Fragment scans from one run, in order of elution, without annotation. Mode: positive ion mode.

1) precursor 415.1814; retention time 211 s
**Dominant** 245.0801,263.0916
**Major** 227.0691
**Minor** 209.0576,246.0832,264.0948,281.1020,415.1806
**Trace** 167.0774,173.0670,189.0520,205.0939,207.0652,217.0944,228.0727,265.0935

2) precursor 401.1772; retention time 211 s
**Dominant** 211.1030
**Minor** 212.1067,229.1025,247.1127,383.1814
**Trace** 167.0771,249.1023,272.1640,337.1741,355.1822,399.2073

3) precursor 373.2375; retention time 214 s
**Dominant** 109.1059,135.1225,193.1674,211.1786
**Major** 137.1022,151.1551,175.1548
**Minor** 89.0644,95.0892,107.0903,109.0701,110.1083,119.0908,121.1073,123.0862,123.1218,133.1068,149.0675,151.1190,165.1715,194.1702,212.1798

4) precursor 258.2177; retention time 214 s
**Dominant** 199.1417,207.1471
**Minor** 81.0748,95.0889,97.0689,99.0474,109.0694,109.1068,119.0917,123.0861,133.1075,137.1017,149.1027,155.1138,189.1363,200.1448,215.0310,245.0789,258.2178
**Trace** 131.0914,135.0871,208.1509

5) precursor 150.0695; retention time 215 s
**Dominant** 105.0410
**Major** 77.0429,95.0532
**Minor** 106.0422
**Trace** 105.0117,121.0698

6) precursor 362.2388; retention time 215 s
**Dominant** 89.0638,105.0384,163.0832
**Major** 73.0331,133.0919
**Minor** 58.0461,95.0907,97.0709,99.0500,102.0723,105.0744,107.0557,111.0873,123.0867,137.1021,159.1223,163.1172,164.0873,167.1160,172.1418,225.0506,245.0831

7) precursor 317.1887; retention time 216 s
**Dominant** 107.0542,149.0667
**Major** 105.0386,133.0709
**Minor** 108.0577,145.0715,147.0869,150.0705,187.1200
**Trace** 95.0539,105.0752,106.0423,121.0702,134.0742,145.0947,159.0865,161.1033,211.0848

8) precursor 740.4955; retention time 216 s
**Dominant** 133.0921
**Major** 89.0636,177.1195,501.2296
**Minor** 87.0483,107.0556,131.0749,134.0961,175.1068,268.1062,279.1532,281.1678,381.2011,409.2349,429.1704,453.2643,498.2263,498.7267,517.1936,723.4655,724.4733,740.4932

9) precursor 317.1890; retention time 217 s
**Dominant** 149.0666
**Major** 105.0383,107.0541
**Minor** 150.0697
**Trace** 106.0423,133.0706,147.0872,211.0851

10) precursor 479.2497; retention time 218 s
**Dominant** 107.0550
**Major** 133.0718,187.1193,267.1701
**Minor** 147.0892,149.0662,157.0733,161.1006,173.0627,181.0966,193.0928,203.0798,225.1574,233.0889,233.1256,265.1526,267.1331,268.1737,279.1536,281.1706,283.1612,477.2693

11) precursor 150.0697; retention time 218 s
**Dominant** 105.0394
**Major** 77.0431,95.0540
**Minor** 106.0468
**Trace** 103.0592

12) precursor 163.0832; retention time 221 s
**Dominant** 105.0397
**Major** 95.0532
**Minor** 56.9697,77.0420,100.9955,106.0428,119.0070,137.0181,145.0241
**Trace** 91.0582

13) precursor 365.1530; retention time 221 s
**Dominant** 105.0392,149.0662,215.0328,230.0802,349.2174
**Major** 107.0527,163.0378,179.0111,197.0193,259.1000,267.0697,283.0405,285.0770
**Minor** 95.0533,95.0912,99.0513,105.0757,123.0866,181.0483,207.0634,249.1608,363.1967

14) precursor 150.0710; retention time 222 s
**Dominant** 105.0405
**Major** 77.0434,95.0544
**Minor** 106.0438
**Trace** 96.0580

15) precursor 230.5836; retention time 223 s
**Dominant** 105.0396,149.0678,215.0338
**Major** 197.0223
**Minor** 77.0437,95.0543,106.0433,150.0710,160.9999,179.0112
**Trace** 119.0092,163.0366,181.0468,198.0264,216.0388

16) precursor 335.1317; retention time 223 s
**Dominant** 105.0394,215.0338,230.0822,285.0792
**Major** 149.0676,163.0364,179.0110,197.0223,267.0677
**Minor** 106.0428,145.0250,160.9997,181.0480,207.0646,216.0373,225.0764,249.0564,286.0829
**Trace** 95.0545,231.0844,233.0455,268.0712

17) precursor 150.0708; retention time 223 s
**Dominant** 105.0406
**Major** 77.0433,95.0544
**Minor** 106.0440
**Trace** 96.0577

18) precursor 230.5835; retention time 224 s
**Dominant** 105.0394,215.0339
**Major** 149.0677,179.0105,197.0220
**Minor** 77.0428,95.0547,106.0426,150.0704,160.9999,216.0364
**Trace** 119.0074,163.0356,181.0473,198.0249

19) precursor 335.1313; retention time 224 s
**Dominant** 105.0394,215.0337,230.0822,285.0786
**Major** 149.0674,163.0368,179.0116,197.0223,267.0676
**Minor** 106.0430,145.0233,150.0715,160.9998,181.0472,207.0650,216.0379,225.0762,231.0844,233.0444,249.0558,268.0721,286.0832

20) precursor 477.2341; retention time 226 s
**Dominant** 279.1511,297.1628
**Major** 223.0859,237.1025,265.1533,267.1695
**Minor** 149.0672,151.0464,197.0695,199.0853,211.0853,213.1008,225.1022,233.0896,238.1074,251.1180,261.1407,262.1413,267.1359,280.1546,283.0403,298.1671

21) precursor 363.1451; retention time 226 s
**Dominant** 105.0391
**Major** 97.0690,109.0697,149.0655,149.1032,163.0835,164.0862,195.0782,197.0237,215.0334,267.0678,285.0771
**Minor** 99.0463,163.0350,163.1193,181.0497,186.0726,223.1437,291.2140,345.1796,349.2165,361.1787

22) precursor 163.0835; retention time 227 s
**Dominant** 105.0405
**Major** 77.0435,95.0544
**Minor** 79.0591,91.0571,100.9973,119.0091,137.0194,157.0248
**Trace** 81.0755,105.0752,130.0847,143.0115,155.0277

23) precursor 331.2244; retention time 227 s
**Dominant** 149.0671,331.2252
**Major** 105.0388
**Minor** 150.0703,215.0326,230.0821,329.2102
**Trace** 179.0097,181.0464,197.0216,267.0662,285.0787

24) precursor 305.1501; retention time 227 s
**Dominant** 305.1499
**Major** 105.0382
**Minor** 97.0690,107.0538,109.0666,111.0506,111.0852,119.0941,133.1087,137.0645,163.0370,163.1188,179.0096,181.0488,181.1321,191.1164,197.0210,215.0342,247.0978,258.1306,285.0793,303.1340

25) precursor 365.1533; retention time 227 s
**Dominant** 251.1384,349.2136,365.1565
**Major** 105.0392,215.0340,267.0659,363.1943
**Minor** 93.0736,107.0917,125.1018,145.0249,149.0665,149.1043,163.0350,181.0478,197.0193,205.0876,223.1033,252.1408,285.0772,293.1505,301.1085

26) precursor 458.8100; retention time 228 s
**Dominant** 89.0641,133.0923,233.0897
**Major** 177.1212,251.1740
**Minor** 73.0323,80.0587,87.0485,90.0691,102.0721,105.0393,124.0872,144.0833,149.0687,155.1104,221.1508,232.0831,234.0935,247.0691,247.1005,249.1189,285.0801

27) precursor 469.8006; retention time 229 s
**Dominant** 89.0640,133.0924,177.1203,261.1220,467.2811
**Major** 144.0834,233.0885,467.2470
**Minor** 102.0727,105.0388,131.0923,149.0675,181.0564,197.0207,207.0630,240.1254,263.1378,277.1068,283.0402,285.0789,447.2539,468.2889

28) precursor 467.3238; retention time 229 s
**Dominant** 89.0644,133.0923,177.1207,261.1216,465.2701
**Major** 105.0390,131.0922,149.0683,233.0859,265.1546,283.0393,447.2519
**Minor** 73.0324,102.0716,181.0576,215.0335,218.1109,239.0133,267.0704,267.1680,285.0839,465.1999

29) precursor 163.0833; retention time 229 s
**Dominant** 105.0391
**Major** 77.0436,95.0535
**Minor** 91.0597,97.9725,105.0756,115.0615,119.0061,157.0219

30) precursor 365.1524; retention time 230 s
**Dominant** 197.0225,215.0330,251.1367,349.2135,365.1549
**Major** 105.0377,170.0656,179.0109,285.0759
**Minor** 99.0510,123.0865,125.1032,149.0679,149.1041,163.1163,167.0786,233.1251,249.1616,267.0661,293.1492,309.1806,363.1957

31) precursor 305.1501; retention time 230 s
**Dominant** 215.0316,305.1499
**Major** 105.0386,197.0228
**Minor** 95.0545,105.0742,119.0912,135.0864,143.0939,147.1224,149.0675,150.9916,163.0365,163.0834,163.1192,179.0107,181.0462,217.0863,263.0940,267.0683,283.0394,285.0831

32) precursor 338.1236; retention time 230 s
**Dominant** 105.0387,197.0212,215.0318
**Major** 179.0108,267.0668,285.0780,336.2028
**Minor** 93.0749,109.0703,111.0854,133.1089,135.0850,137.0668,149.0694,149.1013,160.9999,216.0372,221.0892,230.0808,233.0460,249.0566,338.1237

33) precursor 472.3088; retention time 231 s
**Dominant** 89.0643,133.0924
**Major** 73.0325,102.0726,149.0671,177.1198,233.0904,261.1236,265.1541
**Minor** 80.0575,87.0490,111.0814,124.0865,155.1091,215.0328,263.0976,283.0397,285.0805,295.0606,313.0735,469.2923,470.2936

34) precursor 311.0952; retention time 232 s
**Dominant** 156.0844
**Major** 92.0542,108.0498,156.0190
**Minor** 154.0686,155.0760,157.0872,173.0664,218.0331,245.1150,311.0955
**Trace** 109.0528,110.0657,125.0643,127.0565,141.0600,157.0214,230.0908

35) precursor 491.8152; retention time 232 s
**Dominant** 89.0639,133.0921
**Major** 177.1214,215.0332,233.0875,267.0676,281.1521,281.1845,283.1613,285.0804,489.2879
**Minor** 102.0726,144.0855,149.0683,166.0988,221.1478,265.1523,279.1313,279.1691,283.0387,301.1086,303.1519

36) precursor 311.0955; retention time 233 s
**Dominant** 156.0846
**Major** 92.0544,108.0499,156.0192
**Minor** 149.0672,154.0687,155.0763,157.0870,173.0668,218.0338,230.0900,245.1151,311.0962
**Trace** 105.0391,109.0541,110.0660,120.0616,125.0651,127.0563,141.0600,157.0218,211.0860

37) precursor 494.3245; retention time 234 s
**Dominant** 89.0640,133.0922
**Major** 73.0328,80.0590,102.0733,124.0869,177.1203,215.0325,267.0669,277.1196,285.0783
**Minor** 87.0490,134.0970,149.0648,155.1069,179.0090,181.0596,197.0206,233.0889,281.1514,283.1650,303.0449

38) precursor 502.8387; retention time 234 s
**Dominant** 89.0642,133.0923
**Major** 102.0740,124.0884,177.1206,285.0776
**Minor** 73.0327,87.0489,105.0401,111.0782,144.0841,155.1067,197.0215,215.0334,233.0891,267.0671,277.1170,291.1715,295.0634,295.1675,313.0771,501.2781

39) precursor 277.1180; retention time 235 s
**Dominant** 277.1180
**Minor** 105.0388,105.0741,107.0544,123.0858,149.1024,211.0881,215.0343
**Trace** 109.0683,117.0760,119.0916,121.1076,129.0767,133.1068,135.0867,160.1202,161.1021,162.1006,177.1231,181.0445,197.0227,225.1000

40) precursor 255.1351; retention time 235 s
**Dominant** 105.0392,149.0671
**Minor** 121.0356,150.0726
**Trace** 77.0424,93.0748,95.0536,95.0913,105.0756,106.0434,123.0871,135.0876,137.0649,141.0978,151.0658,151.0844,155.1133,169.0937,179.0782,197.0242,215.0344

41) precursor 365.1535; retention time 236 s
**Dominant** 215.0335,365.1579
**Major** 99.0483,105.0394,123.0871,149.0670,179.0119,196.0961,197.0228,207.0662,218.1091,251.0924,277.1056,347.2006,349.2159,363.1963
**Minor** 152.0672,163.1212,174.0828,189.0520,251.1368,285.0779

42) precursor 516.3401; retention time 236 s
**Dominant** 89.0646,133.0930,305.1514
**Major** 102.0736,124.0870,177.1209,306.1523
**Minor** 73.0324,80.0592,87.0490,134.0966,149.0652,155.1087,193.1674,215.0330,233.0897,249.1217,285.0775,291.0979,303.1338,307.1680,513.2971

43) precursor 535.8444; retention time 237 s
**Dominant** 89.0645,133.0927,177.1206
**Major** 144.0847
**Minor** 87.0479,102.0727,124.0880,134.0972,146.1035,155.1069,166.0988,168.1152,175.1049,181.0610,221.1497,233.0898,262.1360,323.1626,325.1414,337.1221,533.2866,533.3188

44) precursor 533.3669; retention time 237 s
**Dominant** 89.0649,133.0931
**Major** 144.0856,177.1209,305.1521
**Minor** 80.0592,87.0491,102.0729,124.0852,149.0636,155.1087,166.0989,233.0909,251.0951,277.1162,295.1717,306.1610,309.1818,321.1452,321.1832,323.1691,325.1439

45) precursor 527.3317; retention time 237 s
**Dominant** 89.0644,133.0923
**Major** 102.0735,124.0864,177.1212,181.0584,319.1661
**Minor** 87.0493,131.0779,134.0962,144.0854,155.1079,185.0911,233.0896,249.1563,283.0388,305.1501,317.1407,524.2136,524.3099,525.2937,525.3179

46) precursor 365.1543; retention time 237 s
**Dominant** 365.1573
**Major** 105.0371,123.0885,149.0664,197.0216,215.0324,251.1362,285.0773,347.1970,349.2165,363.1980,363.2280
**Minor** 107.0940,109.1072,137.0654,165.0989,167.0808,207.0671,251.0861,277.1110,307.1658,348.2030

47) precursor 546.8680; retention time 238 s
**Dominant** 337.1209
**Major** 89.0645,133.0929,177.1216
**Minor** 87.0483,102.0736,124.0872,144.0844,221.1485,233.0900,335.1974,338.1250,545.3137
**Trace** 80.0590,90.0676,131.0780,134.0960,155.1072,166.0990,305.1538,337.1782,339.1273

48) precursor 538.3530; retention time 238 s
**Dominant** 89.0649,133.0933
**Major** 102.0724,124.0871,177.1212,325.1413
**Minor** 73.0332,80.0594,87.0473,111.0797,134.0944,146.1021,149.0677,155.1082,277.1108,281.1473,325.1734,326.1461,337.1213,535.3099,535.8112,536.3159

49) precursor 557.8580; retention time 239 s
**Dominant** 89.0650,133.0928
**Major** 144.0838,177.1213,277.1098
**Minor** 87.0491,102.0720,124.0870,134.0963,151.0455,155.1070,166.0991,175.1051,178.1263,188.1130,221.1492,259.0984,349.1840,555.2131
**Trace** 80.0588,146.1002,347.2001

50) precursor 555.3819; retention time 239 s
**Dominant** 89.0648,133.0927,177.1213
**Major** 277.1091
**Minor** 73.0336,80.0605,87.0483,102.0736,124.0863,144.0842,146.1010,151.0481,155.1096,166.0979,188.1127,221.1512,259.0980,325.1215,357.1530,553.3232
**Trace** 265.1790,347.2021

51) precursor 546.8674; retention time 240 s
**Dominant** 337.1203
**Major** 338.1248
**Minor** 89.0650,133.0932,177.1213,233.0893
**Trace** 80.0582,87.0482,102.0739,163.0448,261.1165,335.1664,335.2009,337.1809,339.1302

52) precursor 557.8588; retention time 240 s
**Dominant** 89.0647,133.0929
**Major** 102.0728,124.0877,177.1205
**Minor** 73.0326,80.0585,87.0494,131.0776,144.0849,146.1008,155.1076,166.0957,221.1491,233.0907,259.0945,261.1171,337.1224,347.1974,349.1766,349.2119,351.1917

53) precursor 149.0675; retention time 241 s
**Dominant** 95.0545,105.0411
**Major** 77.0433
**Minor** 106.0431,149.0672
**Trace** 78.0470

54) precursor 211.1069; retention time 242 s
**Dominant** 105.0394
**Major** 149.0674
**Minor** 95.0548,106.0431
**Trace** 77.0435,150.0706

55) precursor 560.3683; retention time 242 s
**Dominant** 337.1215
**Major** 89.0645,133.0931,149.0683,249.1585,338.1294
**Minor** 80.0573,87.0500,102.0737,124.0872,165.1022,177.1223,233.0900,261.1184,335.1924,347.1987,349.1746,349.2152,351.1595,351.1904,351.2265,557.3302

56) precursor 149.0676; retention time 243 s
**Dominant** 105.0407
**Major** 77.0435,95.0542
**Minor** 106.0450,149.0674
**Trace** 96.0573

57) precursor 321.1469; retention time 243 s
**Dominant** 321.1473
**Minor** 95.0913,105.0401,123.0474,123.0874,135.0867,149.0673,149.1036,215.0337,305.1901
**Trace** 97.1073,107.0889,127.0834,147.0890,149.0268,150.1002,179.0110,179.1145,181.0510,227.0666,259.1019,267.0661

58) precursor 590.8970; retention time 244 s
**Dominant** 89.0648,133.0932
**Major** 102.0740,124.0881,177.1217,337.1225
**Minor** 87.0489,107.0548,144.0835,149.0673,155.1089,178.1252,181.0591,221.1508,275.1400,277.1603,307.1853,317.1302,349.2066,365.1527,383.2228,589.3471

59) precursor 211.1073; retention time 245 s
**Dominant** 105.0395
**Major** 149.0676
**Minor** 77.0434,95.0548,106.0430
**Trace** 150.0714

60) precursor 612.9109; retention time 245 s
**Dominant** 89.0651,133.0927
**Major** 124.0875,177.1217,611.3603
**Minor** 80.0596,87.0483,102.0732,107.0560,131.0787,133.0553,144.0860,149.0681,151.0453,155.1080,161.0689,199.1324,221.1477,267.1689,283.1836,337.1230,357.1524

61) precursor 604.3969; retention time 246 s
**Dominant** 89.0653,133.0928
**Major** 102.0723,124.0885,177.1203,323.1991
**Minor** 80.0596,87.0491,103.0448,107.0551,146.1040,155.1088,277.1127,289.1562,291.1727,293.1498,293.1865,337.1214,365.1535,366.1622,409.0782,601.3531

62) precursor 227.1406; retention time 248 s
**Dominant** 105.0405,135.1244,145.1089,149.0686,163.1211
**Major** 81.0758,91.0600,93.0758,95.0916,105.0768,107.0912,121.0718
**Minor** 77.0439,79.0599,95.0539,107.0570,109.0722,117.0775,119.0916,121.1087,130.0838,135.0887

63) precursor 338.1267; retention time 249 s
**Dominant** 135.0889,197.0235,215.0370,336.2029,338.1272
**Major** 97.0721,105.0411,107.0541,107.0937,111.0873,119.0912,125.0667,125.1021,137.1067,139.0458,147.0901,149.0682,153.0974,160.9998,177.1015,191.1147,319.1736

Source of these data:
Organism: Homo sapiens
MS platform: maXis
Preparation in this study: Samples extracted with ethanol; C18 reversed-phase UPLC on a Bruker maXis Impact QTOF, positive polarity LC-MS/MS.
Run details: clinical group: healthy late preterm infant; method: C18 RP-UPLC maXis Impact positive mode; material: oral cavity swab
Keywords: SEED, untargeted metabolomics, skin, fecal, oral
